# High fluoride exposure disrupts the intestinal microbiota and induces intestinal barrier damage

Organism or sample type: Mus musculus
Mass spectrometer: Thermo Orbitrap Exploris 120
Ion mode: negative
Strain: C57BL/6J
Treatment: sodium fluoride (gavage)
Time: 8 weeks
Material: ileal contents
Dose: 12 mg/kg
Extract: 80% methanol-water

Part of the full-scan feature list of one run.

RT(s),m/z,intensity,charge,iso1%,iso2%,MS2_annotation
326,783.5763,1.3e7,1,53,15,C48H79O8-
326,117.9284,3.3e6,-,-,-,
327,144.9231,1.5e7,-,-,-,
328,476.2773,5.7e6,1,24,5,LPE 18:2; C23H44NO7P [M-H]-
329,115.9204,4.0e6,-,-,-,
329,564.3297,1.0e7,1,30,7,LPC 18:2; C26H50NO7P [M+HCOO]-
329,309.2064,6.4e6,1,22,2,C18H29O4-
330,144.9231,1.9e7,-,-,-,
331,437.2895,1.2e8,1,28,5,C25H41O6-
331,391.2840,8.7e7,1,27,4,
331,783.5756,6.6e7,1,53,14,
331,491.2094,1.6e7,1,37,8,
331,427.2609,1.6e7,1,24,28,
331,115.9204,5.7e6,-,-,-,
331,509.2201,4.8e6,1,37,8,
331,116.9282,4.0e7,1,0,-,
331,144.9230,2.2e7,-,-,-,
331,435.2742,4.7e6,1,28,-,C25H39O6-
331,117.9284,4.7e6,-,-,-,
331,781.5604,4.5e6,1,54,-,
331,389.2685,5.2e6,1,24,-,
331,101.9335,3.5e6,-,-,-,
332,134.8943,8.6e6,-,-,-,
332,195.8105,5.9e6,1,3,-,
333,197.8075,7.4e6,1,2,-,
333,415.2803,9.6e6,1,26,4,C21H39N2O6-
333,452.2772,1.2e7,-,-,-,LPE 16:0; C21H44NO7P [M-H]-
334,455.3156,1.2e7,1,32,5,
334,501.3212,5.5e6,1,32,6,C30H45O6-
335,540.3294,3.8e7,1,29,5,
335,612.2599,3.6e6,1,38,11,
335,538.3527,3.3e6,1,38,-,
336,199.8045,3.4e6,1,3,-,
337,269.1541,5.4e6,1,20,2,C18H21O2-
339,552.2023,6.6e6,1,33,10,
339,452.2769,7.3e7,1,24,4,
340,947.6083,3.7e6,1,47,16,
341,540.3288,2.1e8,1,28,5,
341,612.2596,1.0e7,1,36,10,
341,530.3007,5.6e6,1,32,-,
341,640.2545,3.4e6,1,39,13,
341,790.5586,3.4e6,1,46,13,
342,295.2271,1.3e7,1,18,2,C18H31O3-
342,488.2465,8.6e6,1,29,4,C27H38NO5S-
344,429.2960,1.4e7,1,23,4,C22H41N2O6-
345,319.2271,1.0e7,1,22,3,C20H31O3-
345,101.9335,3.3e6,-,-,-,
346,407.2907,9.4e6,1,25,4,C23H40N2O4 [M-H]-
347,478.2928,1.7e7,1,27,4,LPE 18:1; C23H46NO7P [M-H]-
347,431.2906,6.1e6,1,27,6,
347,101.9335,3.6e6,-,-,-,
347,144.9231,2.4e7,-,-,-,
347,134.8943,7.3e6,-,-,-,
348,393.2748,9.9e6,1,25,3,C22H37N2O4-
348,436.2824,5.1e6,-,-,-,C21H43NO6P-
348,101.9335,3.9e6,-,-,-,
348,566.3452,1.7e7,1,30,6,LPC 18:1; C26H52NO7P [M+HCOO]-
349,417.2748,5.7e6,1,26,5,
349,144.9231,2.4e7,-,-,-,
351,101.9335,4.0e6,-,-,-,
351,453.3003,7.7e6,1,29,-,
353,144.9231,2.5e7,-,-,-,
353,284.2225,3.6e6,1,17,-,C16H31NO3 [M-H]-
355,466.2918,9.7e6,1,27,5,
355,414.2640,3.3e6,1,34,6,
355,134.8943,7.1e6,-,-,-,
356,144.9231,2.8e7,-,-,-,
357,554.3452,8.2e6,1,29,6,
357,390.2638,9.7e6,1,25,3,
357,134.8943,8.8e6,-,-,-,
358,366.2639,2.0e7,1,23,3,C21H36NO4-
358,466.1892,4.5e6,1,27,7,
358,101.9335,4.4e6,-,-,-,
359,197.8075,1.8e7,1,3,48,
359,195.8105,1.4e7,-,-,-,
360,144.9231,3.9e7,-,-,-,
360,134.8943,2.0e7,-,-,-,
360,136.8914,6.3e6,-,-,-,
360,101.9335,6.4e6,-,-,-,
360,283.1697,7.4e6,1,20,2,C19H23O2-
361,490.2953,8.3e6,1,33,8,C31H40NO4-
361,428.2796,4.6e6,1,30,4,C26H38NO4-
361,100.9334,5.5e7,-,-,-,
361,134.8943,2.4e7,-,-,-,
362,136.8914,7.8e6,-,-,-,
362,117.9284,3.3e6,-,-,-,
362,311.2009,2.3e7,1,24,2,
362,216.8533,3.6e6,-,-,-,
363,466.2944,1.7e7,1,34,6,
364,404.2795,9.5e6,1,27,4,
364,384.2532,5.1e6,1,26,4,
364,442.2950,3.2e7,1,29,5,C27H40NO4-
364,542.2203,4.2e6,1,40,10,
365,380.2795,1.0e7,1,24,3,C22H38NO4-
365,580.2337,4.9e6,1,38,10,
365,480.3083,4.5e7,1,26,5,
365,295.2271,3.8e6,1,19,2,C18H31O3-
366,144.9231,3.3e7,-,-,-,
367,360.2533,1.6e7,1,23,3,
368,568.3608,1.4e7,1,29,6,
369,144.9230,3.5e7,-,-,-,
369,336.2535,2.6e7,1,22,3,
369,134.8943,1.4e7,-,-,-,
369,436.1785,3.7e6,1,31,6,
370,144.9230,3.3e7,-,-,-,
372,480.3079,1.4e8,1,26,4,
372,580.2334,1.3e7,1,36,11,
372,961.6241,9.8e6,1,58,17,C46H95N2O14P2-
374,144.9230,3.2e7,-,-,-,
374,134.8943,1.9e7,-,-,-,
375,374.2689,4.2e6,1,24,-,
376,568.3604,5.4e7,1,30,6,
376,350.2689,9.6e6,1,22,2,
377,368.2795,3.8e6,1,28,4,C21H38NO4-
378,640.2909,4.9e6,-,-,-,
378,668.2858,3.4e6,1,42,13,
379,144.9230,3.6e7,-,-,-,
379,448.2846,5.1e6,1,34,6,
381,144.9230,3.9e7,-,-,-,
381,134.8943,1.8e7,-,-,-,
381,458.2722,5.2e6,1,30,-,
381,414.3002,3.6e6,1,29,4,
382,144.9230,5.5e7,-,-,-,
382,134.8943,2.4e7,-,-,-,
382,136.8914,7.6e6,-,-,-,
382,401.1414,7.5e6,1,31,5,
382,132.9231,4.8e6,-,-,-,
382,98.9389,3.6e6,-,-,-,
383,444.3109,5.7e6,1,31,5,
385,134.8943,2.1e7,-,-,-,
385,325.2165,7.0e6,1,25,3,C22H29O2-
385,426.3003,5.0e6,1,30,6,C27H41NO3 [M-H]-
385,434.2723,1.4e7,1,26,3,C25H40NO3S-
385,534.1975,4.8e6,1,37,11,
386,136.8914,7.8e6,-,-,-,
386,144.9230,5.1e7,-,-,-,
386,98.9389,3.5e6,-,-,-,
388,134.8943,2.4e7,-,-,-,
388,410.2722,2.4e7,1,25,3,C23H40NO3S-
388,510.1976,8.4e6,1,37,11,
388,351.2017,4.0e6,1,21,6,
388,363.2017,7.5e6,1,23,6,
388,197.8075,3.6e6,-,-,-,
389,144.9230,5.0e7,-,-,-,
390,271.2272,2.6e7,1,17,2,C16H31O3-
390,402.3002,1.3e7,1,25,4,C25H40NO3-
391,134.8943,2.5e7,-,-,-,
391,136.8914,8.3e6,-,-,-,
391,338.2693,5.4e6,1,21,2,
391,474.3003,1.6e7,1,33,6,C31H40NO3-
391,574.2256,4.1e6,1,46,14,
393,144.9231,7.4e7,-,-,-,
393,134.8943,3.7e7,-,-,-,
393,136.8914,1.1e7,-,-,-,
393,427.1571,6.7e7,1,34,6,
393,378.3002,2.0e7,1,24,3,
393,478.2256,8.8e6,1,30,8,
393,540.2412,6.3e6,1,38,10,
393,117.9284,4.8e6,-,-,-,
393,135.8945,4.2e6,1,7,31,
393,425.1626,3.4e6,1,22,-,
394,440.3160,1.2e7,1,28,6,C28H42NO3-
394,327.2322,6.7e6,1,24,3,
397,450.3001,3.3e7,1,33,6,C29H40NO3-
397,550.2254,6.9e6,1,45,9,
399,339.2319,3.4e6,1,25,3,
399,423.3257,6.9e6,-,-,-,C29H43O2-
401,134.8943,3.5e7,-,-,-,
401,136.8914,1.1e7,-,-,-,
401,462.2769,4.3e6,1,36,35,
401,452.2925,4.3e6,1,26,26,
401,526.2255,2.0e7,1,41,11,
401,516.2412,7.2e6,1,39,10,
401,117.9284,7.1e6,1,11,-,
401,426.3001,4.9e7,1,26,5,C27H40NO3-
401,416.3158,1.9e7,1,28,-,
402,403.1569,1.4e8,1,31,6,
402,116.9282,7.6e7,-,-,-,
402,327.2896,2.4e7,1,21,3,
402,145.9232,1.4e7,-,-,-,
402,427.2146,6.0e6,1,33,9,
402,144.9230,1.2e8,-,-,-,
402,401.1627,7.3e6,1,23,-,
402,303.2322,5.1e6,1,24,3,C20H31O2-
402,114.9338,3.9e6,-,-,-,
403,134.8943,3.8e7,-,-,-,
403,392.3158,1.8e7,1,26,4,
403,492.2412,6.8e6,1,38,7,
403,428.2925,4.2e6,1,31,29,
405,538.3479,3.7e6,1,40,10,
406,491.3401,3.1e7,1,38,13,
406,537.3457,9.0e6,-,-,-,
407,403.1569,8.9e6,1,31,6,
408,527.3171,7.9e6,1,42,47,
409,101.9335,2.4e7,1,6,1,
409,778.5667,2.2e7,1,45,12,C41H80NO12-
409,100.9333,2.1e8,1,0,2,
409,144.9230,1.4e8,1,1,3,
409,116.9282,1.3e8,-,-,-,
409,115.9204,4.1e7,-,-,-,
